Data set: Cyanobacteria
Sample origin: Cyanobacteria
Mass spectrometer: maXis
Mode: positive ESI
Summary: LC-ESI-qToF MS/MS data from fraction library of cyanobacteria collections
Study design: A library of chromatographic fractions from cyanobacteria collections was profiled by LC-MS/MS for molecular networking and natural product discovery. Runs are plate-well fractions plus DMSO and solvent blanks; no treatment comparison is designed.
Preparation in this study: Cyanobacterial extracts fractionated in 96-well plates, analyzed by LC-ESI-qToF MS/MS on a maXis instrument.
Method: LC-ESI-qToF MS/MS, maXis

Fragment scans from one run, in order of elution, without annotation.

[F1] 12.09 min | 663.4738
> 158.961 26
> 362.922 19
> 383.138 25
> 439.200 66
> 495.266 100
> 496.265 33
> 497.275 20
> 552.325 17
> 607.392 41
> 608.396 22

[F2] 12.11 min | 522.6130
> 180.113 14
> 270.315 15
> 278.224 33
> 280.237 35
> 296.236 13
> 464.516 18
> 474.443 42
> 475.441 22
> 520.481 100
> 520.565 17

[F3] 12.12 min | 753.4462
> 226.948 16
> 265.963 15
> 269.188 10
> 685.436 100
> 686.434 50
> 687.434 18
> 709.375 14
> 710.383 13
> 750.539 14
> 751.495 15

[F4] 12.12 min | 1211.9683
> 227.959 5
> 430.914 5
> 549.486 19
> 550.487 7
> 551.481 7
> 552.604 5
> 680.493 9
> 685.433 100
> 686.435 86
> 687.432 21

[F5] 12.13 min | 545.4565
> 136.044 15
> 151.049 19
> 164.143 17
> 183.236 14
> 260.272 17
> 473.134 13
> 481.374 18
> 542.596 100
> 543.530 13
> 543.600 73

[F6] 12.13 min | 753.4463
> 94.087 20
> 431.013 11
> 495.392 10
> 496.389 14
> 617.665 11
> 685.604 100
> 686.604 47
> 687.606 11
> 749.712 12
> 751.689 28

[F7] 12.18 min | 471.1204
> 134.999 62
> 172.114 100
> 173.113 62
> 265.958 92
> 467.545 45
> 468.257 70
> 468.295 51
> 469.247 47
> 469.289 95
> 469.395 68

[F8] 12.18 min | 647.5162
> 122.096 52
> 369.271 79
> 391.256 91
> 407.273 84
> 447.895 63
> 519.367 100
> 520.367 58
> 589.493 53
> 600.472 46
> 645.487 82

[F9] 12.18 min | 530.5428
> 226.949 100
> 259.068 39
> 363.163 59
> 417.293 38
> 461.256 50
> 487.331 42
> 503.457 41
> 521.398 49
> 528.438 87
> 528.542 62

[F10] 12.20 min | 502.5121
> 231.142 45
> 233.048 47
> 289.342 48
> 316.186 49
> 391.033 49
> 397.346 46
> 411.360 50
> 437.337 61
> 490.565 51
> 500.561 100

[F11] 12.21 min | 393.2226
> 126.122 46
> 159.020 49
> 185.130 39
> 189.791 47
> 197.253 47
> 241.253 53
> 259.036 46
> 311.211 45
> 391.254 49
> 391.299 100

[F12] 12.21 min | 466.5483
> 130.016 87
> 141.159 71
> 144.108 79
> 159.004 85
> 179.140 82
> 266.024 93
> 305.053 75
> 328.308 84
> 431.025 74
> 463.887 100

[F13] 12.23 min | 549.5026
> 176.041 36
> 357.328 37
> 409.413 38
> 482.508 37
> 508.787 100
> 509.746 45
> 546.715 38
> 547.621 43
> 547.712 39
> 547.854 94

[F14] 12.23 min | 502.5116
> 91.020 42
> 159.050 53
> 227.060 37
> 296.120 40
> 353.412 39
> 411.485 42
> 437.442 73
> 459.483 41
> 500.665 100
> 500.762 48

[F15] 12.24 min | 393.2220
> 149.102 69
> 159.042 96
> 183.188 65
> 189.180 68
> 221.256 62
> 227.058 100
> 256.069 58
> 287.830 62
> 309.208 61
> 390.439 81

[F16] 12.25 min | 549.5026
> 293.353 57
> 367.324 40
> 464.738 37
> 481.492 100
> 503.462 50
> 508.784 90
> 518.590 56
> 547.626 46
> 547.743 47
> 547.847 82

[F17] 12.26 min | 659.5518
> 150.198 100
> 159.040 34
> 375.440 37
> 417.469 33
> 431.506 41
> 435.516 36
> 656.802 50
> 656.839 36
> 657.682 47
> 657.822 80

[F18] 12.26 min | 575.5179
> 194.211 42
> 227.049 49
> 233.096 45
> 264.742 44
> 531.800 48
> 563.142 39
> 572.732 46
> 573.690 78
> 573.751 36
> 573.763 100

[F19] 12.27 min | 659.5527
> 150.199 45
> 151.108 20
> 167.160 20
> 298.364 20
> 375.443 24
> 435.513 68
> 436.513 33
> 656.762 20
> 657.672 26
> 657.819 100

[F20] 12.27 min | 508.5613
> 127.106 46
> 171.145 41
> 371.349 58
> 437.426 54
> 439.360 84
> 441.502 91
> 451.729 41
> 466.716 56
> 506.706 61
> 506.815 100

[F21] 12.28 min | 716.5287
> 159.039 44
> 227.064 74
> 363.096 38
> 395.461 100
> 396.457 45
> 492.560 73
> 493.556 79
> 713.852 44
> 713.981 47
> 714.888 37

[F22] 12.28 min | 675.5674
> 111.135 16
> 227.049 14
> 235.239 100
> 236.247 17
> 275.297 19
> 347.419 16
> 672.824 18
> 672.941 14
> 673.705 15
> 673.840 74

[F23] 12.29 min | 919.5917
> 159.040 24
> 227.063 21
> 257.221 20
> 531.493 19
> 574.524 17
> 589.560 16
> 591.537 20
> 855.939 21
> 857.966 17
> 918.013 100

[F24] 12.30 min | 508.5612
> 371.352 38
> 438.448 39
> 441.507 100
> 442.509 50
> 471.328 95
> 505.565 37
> 505.719 43
> 506.714 69
> 506.765 46
> 506.798 41

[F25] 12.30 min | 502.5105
> 173.161 8
> 227.056 8
> 273.312 9
> 274.329 7
> 301.110 7
> 437.440 11
> 453.462 8
> 457.489 12
> 500.683 100
> 500.748 23

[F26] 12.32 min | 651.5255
> 196.132 69
> 214.150 80
> 227.058 99
> 228.170 100
> 448.114 62
> 520.625 49
> 648.748 45
> 648.850 41
> 649.760 84
> 649.840 53

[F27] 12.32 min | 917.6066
> 227.059 82
> 441.507 100
> 482.757 66
> 531.493 43
> 532.492 45
> 591.541 61
> 675.625 57
> 849.905 45
> 855.945 60
> 856.952 56

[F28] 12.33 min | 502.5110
> 159.034 17
> 184.972 11
> 204.001 11
> 227.058 19
> 295.082 12
> 387.051 13
> 437.448 18
> 437.497 12
> 499.610 15
> 500.683 100

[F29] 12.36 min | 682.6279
> 129.084 74
> 150.166 48
> 228.007 38
> 243.299 99
> 244.303 48
> 448.015 45
> 637.696 100
> 638.706 75
> 679.621 45
> 679.661 44

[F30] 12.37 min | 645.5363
> 324.291 38
> 339.256 24
> 346.267 19
> 367.296 100
> 368.295 23
> 389.276 33
> 407.275 58
> 602.511 20
> 603.526 20
> 643.495 19

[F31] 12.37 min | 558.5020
> 158.958 81
> 226.963 75
> 270.237 63
> 293.260 67
> 334.321 100
> 431.109 64
> 513.416 75
> 530.037 71
> 556.355 72
> 556.852 69

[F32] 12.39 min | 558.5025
> 121.097 91
> 129.988 86
> 223.207 95
> 303.234 84
> 334.290 100
> 422.227 84
> 444.347 89
> 493.117 86
> 555.333 100
> 556.513 89

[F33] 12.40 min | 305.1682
> 109.122 49
> 150.936 66
> 212.139 59
> 212.234 100
> 213.247 63
> 265.267 57
> 303.123 80
> 303.143 99
> 303.168 83

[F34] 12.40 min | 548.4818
> 243.945 19
> 270.241 64
> 298.278 54
> 299.195 20
> 299.279 24
> 300.207 21
> 326.306 100
> 481.267 19
> 546.319 25
> 546.441 32

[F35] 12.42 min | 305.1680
> 235.125 100
> 303.137 100
> 303.152 88
> 303.189 71

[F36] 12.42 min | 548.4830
> 270.245 100
> 271.246 44
> 298.273 83
> 299.279 33
> 326.307 77
> 327.313 34
> 481.257 32
> 482.273 23
> 545.316 21
> 545.408 22

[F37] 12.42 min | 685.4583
> 120.057 12
> 150.129 32
> 165.099 17
> 226.946 18
> 235.220 14
> 362.934 18
> 617.415 14
> 640.316 12
> 683.223 12
> 683.436 100

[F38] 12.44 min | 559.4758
> 130.159 16
> 149.144 17
> 170.880 26
> 220.072 18
> 262.110 22
> 303.232 16
> 427.257 18
> 556.495 18
> 557.455 100
> 557.555 20

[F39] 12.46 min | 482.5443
> 226.258 25
> 226.955 25
> 254.285 62
> 256.267 29
> 282.315 43
> 441.297 54
> 442.299 26
> 464.521 35
> 465.517 39
> 480.517 100

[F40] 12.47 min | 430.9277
> 90.975 6
> 122.095 7
> 158.968 7
> 226.952 100
> 227.962 6
> 311.295 12
> 318.918 6
> 361.151 7
> 415.268 10
> 429.319 8

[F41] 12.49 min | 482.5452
> 226.954 22
> 254.283 61
> 255.291 21
> 258.281 30
> 441.303 50
> 442.295 24
> 464.517 33
> 465.514 16
> 480.410 25
> 480.512 100

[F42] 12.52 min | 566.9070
> 158.969 54
> 226.959 100
> 227.966 14
> 294.952 24
> 303.288 12
> 337.311 12
> 362.937 53
> 430.930 51
> 563.321 17
> 564.378 12
